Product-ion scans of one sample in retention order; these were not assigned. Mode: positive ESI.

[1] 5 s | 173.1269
TALL (above 50% of base peak): 131.0760; 112.9160; 89.0334; 154.9716
MEDIUM (15-50%): 113.9443; 154.9322; 154.9901; 112.9363; 127.0731
SHORT (below 15%): 56.9618; 132.0683; 115.0798; 109.0957; 155.0981; 71.9459; 116.1079; 69.9591; 111.0407; 73.0424; 138.0484; 130.9272

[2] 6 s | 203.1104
TALL (above 50% of base peak): 143.0524; 101.0084; 82.9986; 102.0908
MEDIUM (15-50%): 101.9498; 161.0909; 142.9771; 83.0090; 143.0174; 186.1170; 60.0459
SHORT (below 15%): 161.0649; 161.9712; 161.9604; 84.0014; 102.1298; 101.9651; 146.0745; 145.0715; 131.0424; 102.9698; 168.0969; 185.0460; 74.0233; 143.0316; 128.9552; 125.0092; 98.9751

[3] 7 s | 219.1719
TALL (above 50% of base peak): 98.9757
MEDIUM (15-50%): 219.1727; 159.0312
SHORT (below 15%): 158.9967; 203.1422; 54.9884; 71.9520; 99.0121

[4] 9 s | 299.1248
TALL (above 50% of base peak): 187.0025; 130.9384; 299.1207
MEDIUM (15-50%): 243.0648; 243.0842
SHORT (below 15%): 238.9478; 280.9173; 153.0153; 257.1968; 187.0245; 96.9465; 216.9468; 112.9294; 180.9832; 153.0065; 98.9779; 96.9546; 282.2188; 257.9274; 257.1550

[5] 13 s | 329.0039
TALL (above 50% of base peak): 98.9841; 329.0037
MEDIUM (15-50%): 252.9954; 174.9915; 251.0013; 176.9895
SHORT (below 15%): 312.2734; 80.9745; 268.9182; 268.9440; 312.1145; 312.1661; 312.2996

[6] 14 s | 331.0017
TALL (above 50% of base peak): 331.0055; 98.9847; 314.1484
MEDIUM (15-50%): 149.0219; 252.9980; 254.9930; 91.0537; 176.9866; 150.0249
SHORT (below 15%): 92.0574; 206.0877; 312.8914; 174.9886; 205.0867; 312.9909; 229.9329; 314.1707; 80.9746; 100.9883; 313.2785; 226.9183; 210.9915; 239.2368; 313.1620; 271.9386; 230.0331; 289.2054; 270.9694

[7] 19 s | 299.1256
TALL (above 50% of base peak): 186.9922; 130.9325
MEDIUM (15-50%): 243.0532
SHORT (below 15%): 96.9477; 271.1241; 282.0818; 193.0708; 188.1451; 153.0066; 57.0708; 281.2338; 182.0799; 211.1109; 155.0804; 281.1710; 183.0976; 160.0693; 238.8817; 192.0675; 225.0936; 213.1018; 281.0329; 281.0499; 241.1514; 241.0827; 211.0679; 239.0475; 131.0758

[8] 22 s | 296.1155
TALL (above 50% of base peak): 236.9922; 104.1061; 114.8929
MEDIUM (15-50%): 86.0975
SHORT (below 15%): 112.8963; 261.1294; 213.9743; 166.0122; 214.0013; 278.1037; 149.0254; 198.0493; 136.9378; 173.0770; 261.0867; 213.1230; 198.0906; 149.0866; 184.0214; 178.0293; 137.9383

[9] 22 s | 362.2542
TALL (above 50% of base peak): 280.0891; 182.0565
MEDIUM (15-50%): 114.8919; 221.0126; 279.9017; 326.2187; 112.8956
SHORT (below 15%): 165.9654; 280.0503; 181.9620; 198.9683; 136.9416; 362.2520; 221.0261; 198.0897; 262.9278; 167.9624; 166.9474; 279.9986; 150.0971; 104.1102; 302.0253; 197.9745; 197.9927; 279.9606; 278.8977; 181.9858; 291.1918

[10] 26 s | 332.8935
TALL (above 50% of base peak): 136.9399; 234.9159
MEDIUM (15-50%): 332.8934
SHORT (below 15%): 251.1033; 168.9470

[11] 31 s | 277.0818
TALL (above 50% of base peak): 277.0818
MEDIUM (15-50%): 98.9761
SHORT (below 15%): 157.0179; 157.0495; 158.9975; 199.0322; 216.9949; 217.0317; 193.0759; 112.8948; 136.9353; 242.1829; 217.0841; 179.1031; 172.9610; 156.9395; 152.0706; 135.1138; 128.1015; 123.0154; 119.0821; 96.9210; 96.9426; 241.1955; 216.9781; 81.0718; 177.0557; 156.9293

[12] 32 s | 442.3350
TALL (above 50% of base peak): 425.3114; 442.3378
SHORT (below 15%): 175.1304; 117.0933; 425.1582; 59.0521; 233.1754; 385.1765; 115.0740; 425.3487; 407.3441; 405.9721; 117.1064; 153.0827; 407.2914; 407.3170

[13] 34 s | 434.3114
TALL (above 50% of base peak): 417.2172; 434.3128
MEDIUM (15-50%): 119.0850
SHORT (below 15%): 120.0891; 135.0800; 136.0839; 59.0636; 121.0929; 283.1443; 137.0845; 108.0901; 107.0844; 416.2026; 389.1820; 376.2549; 282.1368; 120.1040

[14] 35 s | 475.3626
TALL (above 50% of base peak): 475.3620; 376.2596
SHORT (below 15%): 88.1135; 100.1128; 302.1823; 89.1169; 377.2644

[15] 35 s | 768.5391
TALL (above 50% of base peak): 376.2592; 393.2859
MEDIUM (15-50%): 768.5386
SHORT (below 15%): 751.5122

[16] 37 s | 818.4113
TALL (above 50% of base peak): 415.2120
MEDIUM (15-50%): 818.4153; 432.2400; 387.1838
SHORT (below 15%): 404.2039; 119.0843; 281.1371; 135.0786; 267.1169

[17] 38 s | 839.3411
TALL (above 50% of base peak): 453.1674
MEDIUM (15-50%): 839.3470; 425.1390
SHORT (below 15%): 464.3682; 463.3654

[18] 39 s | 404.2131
TALL (above 50% of base peak): 387.1923; 331.1303
MEDIUM (15-50%): 175.0147
SHORT (below 15%): 404.2149; 275.0677; 105.0700; 231.0783; 121.0644; 267.1249

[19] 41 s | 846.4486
TALL (above 50% of base peak): 415.2091
MEDIUM (15-50%): 432.2365; 846.4381
SHORT (below 15%): 119.0865; 281.1365; 135.0797

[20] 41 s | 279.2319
TALL (above 50% of base peak): 98.9759; 149.0227; 159.0332
MEDIUM (15-50%): 201.0464; 279.2317; 158.9952; 219.0866
SHORT (below 15%): 219.0518; 81.0705; 67.0560; 95.0846; 205.0809; 121.0311; 109.0997; 173.0533; 137.1292; 237.1789; 243.2150; 223.1663; 219.0107; 93.0705; 261.2240; 171.0349; 209.1514; 93.0350; 165.1209; 163.1167; 219.1166

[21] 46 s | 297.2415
TALL (above 50% of base peak): 279.2271; 297.2387
MEDIUM (15-50%): 214.1629; 147.1201; 238.1496; 196.1489; 281.0547; 149.0231; 116.0511; 153.1236; 149.1369; 95.0856; 279.2473; 84.0882; 183.1309; 261.2119; 255.1160; 237.1205
SHORT (below 15%): 143.1163; 212.1308; 163.1571; 280.1623; 280.1971; 67.0564; 255.1290; 137.1340; 127.0877; 197.1564

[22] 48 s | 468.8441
TALL (above 50% of base peak): 468.8425
SHORT (below 15%): 409.1788; 409.1571

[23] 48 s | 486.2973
TALL (above 50% of base peak): 486.3011
SHORT (below 15%): 433.3565; 100.1131; 415.3645; 415.3195; 331.1242; 397.3340; 387.1784; 469.3909; 317.2411; 387.1997; 279.2311; 469.3349; 451.3354; 451.3759; 431.9758; 405.3688; 391.3137; 88.1156; 149.1311; 319.2227; 55.0586; 366.0251; 331.1736; 280.2183

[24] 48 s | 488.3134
TALL (above 50% of base peak): 488.3087; 453.3622
MEDIUM (15-50%): 471.3441; 427.9868; 470.3608; 102.1278; 331.1441; 470.2940; 428.1341
SHORT (below 15%): 307.9580; 471.2234; 471.2449; 428.0012; 367.9746; 417.3322; 387.1729; 367.9909; 428.0173; 119.0898; 105.0930

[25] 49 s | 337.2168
TALL (above 50% of base peak): 337.2191
SHORT (below 15%): 216.9495; 319.2633; 302.2214; 278.1396; 276.9974; 302.1662; 254.1218; 254.1398; 254.1599; 253.1917; 216.9903; 254.1904; 101.1017; 154.9409; 319.1990; 216.9342; 212.0660; 194.0846; 140.0470

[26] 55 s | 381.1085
TALL (above 50% of base peak): 381.1103
SHORT (below 15%): 239.1306; 260.9593; 200.9801; 321.1443; 261.0277; 321.1555; 324.9125; 301.0482; 277.2145; 200.9644; 216.9533; 212.9368; 172.9408; 335.2956; 321.1258; 183.1408; 154.9290; 196.1398; 364.2943; 321.0353; 239.1625

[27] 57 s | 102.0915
TALL (above 50% of base peak): 60.0475; 102.0927
SHORT (below 15%): 60.0832; 58.0673; 74.0995; 61.0692

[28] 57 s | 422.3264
TALL (above 50% of base peak): 422.3264
MEDIUM (15-50%): 405.1586; 349.0968
SHORT (below 15%): 293.0298; 175.0160; 85.0296; 405.2917; 369.2784; 387.2905; 405.3321; 359.2817; 349.1346; 321.2336; 119.0312; 321.1392

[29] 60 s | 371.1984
TALL (above 50% of base peak): 371.1984; 268.2605; 315.1295
MEDIUM (15-50%): 59.0626; 175.0138; 354.2963; 129.0540; 266.9920
SHORT (below 15%): 311.1814; 268.2881; 292.8722; 250.9644; 310.8896; 211.2013; 111.0419; 57.0744; 98.9713; 354.3436

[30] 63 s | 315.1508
TALL (above 50% of base peak): 150.0265; 91.0547; 92.0580; 149.0206
MEDIUM (15-50%): 151.0321; 298.2358; 280.2466; 256.1306; 149.0586; 297.2513; 207.0924
SHORT (below 15%): 93.0786; 207.0839; 93.0597; 151.0246; 91.0898; 298.2815; 95.0830; 297.2330; 194.8819; 121.0492

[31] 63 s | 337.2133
TALL (above 50% of base peak): 337.2132
SHORT (below 15%): 254.1438; 216.9520; 236.1374; 214.9422; 59.0648; 216.9666; 210.1211; 319.2590; 254.1715; 254.1242; 235.8960; 114.9127; 235.1552; 221.1204; 98.9715

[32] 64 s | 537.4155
TALL (above 50% of base peak): 537.4176
MEDIUM (15-50%): 519.4000; 501.3892; 502.3938; 477.2797; 389.3430; 520.2412
SHORT (below 15%): 520.3940; 501.4182; 466.3708; 416.0430; 484.3910; 483.3982; 477.3194; 520.4272; 281.0484; 400.1758; 391.3479; 363.2775; 519.3522; 282.0536; 405.3092; 519.4247; 520.1443; 502.4243; 250.1940; 371.2560; 520.8895

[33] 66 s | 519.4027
TALL (above 50% of base peak): 519.4049; 184.0718; 501.3193
MEDIUM (15-50%): 501.3948; 185.0753; 104.1066
SHORT (below 15%): 389.3509; 105.1093; 483.3596; 465.3774; 483.3856; 125.0004; 517.6741; 336.2615

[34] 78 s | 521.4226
TALL (above 50% of base peak): 184.0731; 503.3312
MEDIUM (15-50%): 185.0760; 104.1076
SHORT (below 15%): 124.9993; 105.1098; 519.6810; 86.0975; 338.2765; 444.2554; 258.1094; 166.0622

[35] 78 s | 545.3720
TALL (above 50% of base peak): 184.0727; 527.3303
MEDIUM (15-50%): 185.0756; 104.1072
SHORT (below 15%): 124.9997; 105.1112; 86.0972; 543.6224; 543.5948

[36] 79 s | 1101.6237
TALL (above 50% of base peak): 1101.6224
SHORT (below 15%): 582.2926; 558.2958; 499.2197; 523.2247; 542.3196; 523.2038; 104.1072; 543.3104; 647.4226

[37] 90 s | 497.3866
TALL (above 50% of base peak): 184.0729
MEDIUM (15-50%): 479.3332; 185.0757; 104.1076
SHORT (below 15%): 124.9994; 314.2767; 105.1104; 495.7601; 86.0975; 420.2606; 166.0617

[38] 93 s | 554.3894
TALL (above 50% of base peak): 496.3406
SHORT (below 15%): 554.3936; 184.0728; 478.3308; 104.1067

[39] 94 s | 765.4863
TALL (above 50% of base peak): 518.3219
MEDIUM (15-50%): 459.2545
SHORT (below 15%): 459.2364; 104.1099; 517.8184; 479.3287; 517.3031; 480.3373; 459.3062

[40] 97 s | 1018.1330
TALL (above 50% of base peak): 1018.1357
SHORT (below 15%): 496.3412; 522.3574; 184.0729; 497.3411; 478.3294; 955.5080; 941.5056; 1014.8915; 523.3589; 104.1081; 510.3524; 770.4678

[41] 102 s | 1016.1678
TALL (above 50% of base peak): 1016.1655
SHORT (below 15%): 496.3400; 518.3228; 1014.6572; 519.3241; 520.3315; 522.3558; 991.6672; 992.6721; 1013.6484; 497.3446; 544.3360; 184.0726; 104.1072; 1012.9175; 768.5014; 459.2493

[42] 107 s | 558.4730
TALL (above 50% of base peak): 281.2464; 558.4655; 317.2692; 523.4359
MEDIUM (15-50%): 541.4427; 505.4247; 299.2576; 263.2365
SHORT (below 15%): 245.2255; 207.1731; 189.1633; 225.1843; 261.2075; 469.3975; 487.4070; 499.2242; 253.2512; 334.2885; 133.0999; 179.1420; 83.0863; 165.1633; 541.3876; 377.3695; 147.1155; 97.1025; 137.1351; 163.1489

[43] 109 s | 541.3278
TALL (above 50% of base peak): 541.3278
SHORT (below 15%): 504.3428; 104.1065; 457.2027; 505.4201; 511.7924; 523.4291; 504.2812; 321.2130; 506.4284; 339.2911; 523.4599; 524.4366; 184.0710; 240.0982; 488.4183; 470.4053; 501.2235; 445.2095; 523.3500; 445.2704; 281.2456; 192.9550; 162.9440; 487.4097; 505.3438; 219.1768; 512.2921

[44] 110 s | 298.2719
TALL (above 50% of base peak): 84.0845; 263.2420; 281.2393; 281.2701; 281.1884; 281.1813; 155.0806
MEDIUM (15-50%): 136.9262; 197.1357; 127.0832; 256.2054; 197.0996; 105.0371; 102.0883; 85.1142; 256.9548; 245.2359; 168.0027; 67.0572; 143.1348; 123.1147
SHORT (below 15%): 95.0836; 214.1163; 197.1149; 81.0663; 55.0568

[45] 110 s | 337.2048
TALL (above 50% of base peak): 319.1935
SHORT (below 15%): 335.1613; 320.2924; 170.9902; 156.9807; 335.1509; 170.9957; 185.0045; 199.0235; 239.0620; 221.0859; 191.0245; 319.2174; 152.9830; 153.0232; 151.0912; 148.9855; 254.1671; 139.0891; 125.1007; 198.0201; 166.1281; 319.3167; 135.0267; 235.1477; 225.0342; 96.0958; 207.0715

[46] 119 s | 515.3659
TALL (above 50% of base peak): 456.2878
MEDIUM (15-50%): 104.1067; 237.1470; 498.4093; 411.1034; 412.2862
SHORT (below 15%): 444.3867; 412.2518; 412.2647; 434.4050; 184.0674; 456.3180; 57.0778

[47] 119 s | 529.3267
TALL (above 50% of base peak): 529.3264
SHORT (below 15%): 492.3442; 104.1074; 445.2001; 499.7923; 327.2800; 162.9461; 527.6498; 184.0691; 492.2701; 470.2607; 327.2995; 470.2881; 433.1982; 240.0940; 493.3317; 489.2419; 376.0322; 86.0995; 309.2090; 192.9552; 316.9507; 489.2232; 433.2668; 260.9166; 492.2873; 236.9741; 469.2888

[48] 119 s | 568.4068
TALL (above 50% of base peak): 510.3518
SHORT (below 15%): 184.0725; 568.4088; 492.3402; 104.1053

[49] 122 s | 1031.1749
TALL (above 50% of base peak): 1031.1896
MEDIUM (15-50%): 532.3344
SHORT (below 15%): 510.3556; 1028.3734; 104.1073; 533.3399; 971.4773; 999.9373; 530.3715; 504.3657; 532.3685; 522.3466; 996.2562; 543.4074; 510.3311; 927.4213

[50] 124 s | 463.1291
TALL (above 50% of base peak): 281.0518; 223.0644
MEDIUM (15-50%): 297.0862; 463.1325; 207.0327; 446.1172; 371.1017; 355.0682; 342.0140
SHORT (below 15%): 341.0235; 266.9980; 430.0727; 430.0901; 371.0879; 429.0854; 265.0244; 445.1108; 445.3434; 341.0028; 371.1271; 430.1045; 149.0382; 267.0143; 190.9989; 420.2406; 149.0485; 429.0962; 147.0631

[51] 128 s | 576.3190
TALL (above 50% of base peak): 576.3229
MEDIUM (15-50%): 88.1129
SHORT (below 15%): 558.4583; 559.4655; 516.3636; 456.1596; 559.3685; 516.2237; 390.3507; 462.3685; 574.4680; 531.2707; 412.1811; 412.1629; 541.4624; 516.3193; 546.3634; 433.1587; 279.2316; 475.3073; 456.2016; 184.0746; 541.4481; 540.4659; 404.3618; 523.4400; 464.3320; 319.2060

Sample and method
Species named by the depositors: Homo sapiens
Study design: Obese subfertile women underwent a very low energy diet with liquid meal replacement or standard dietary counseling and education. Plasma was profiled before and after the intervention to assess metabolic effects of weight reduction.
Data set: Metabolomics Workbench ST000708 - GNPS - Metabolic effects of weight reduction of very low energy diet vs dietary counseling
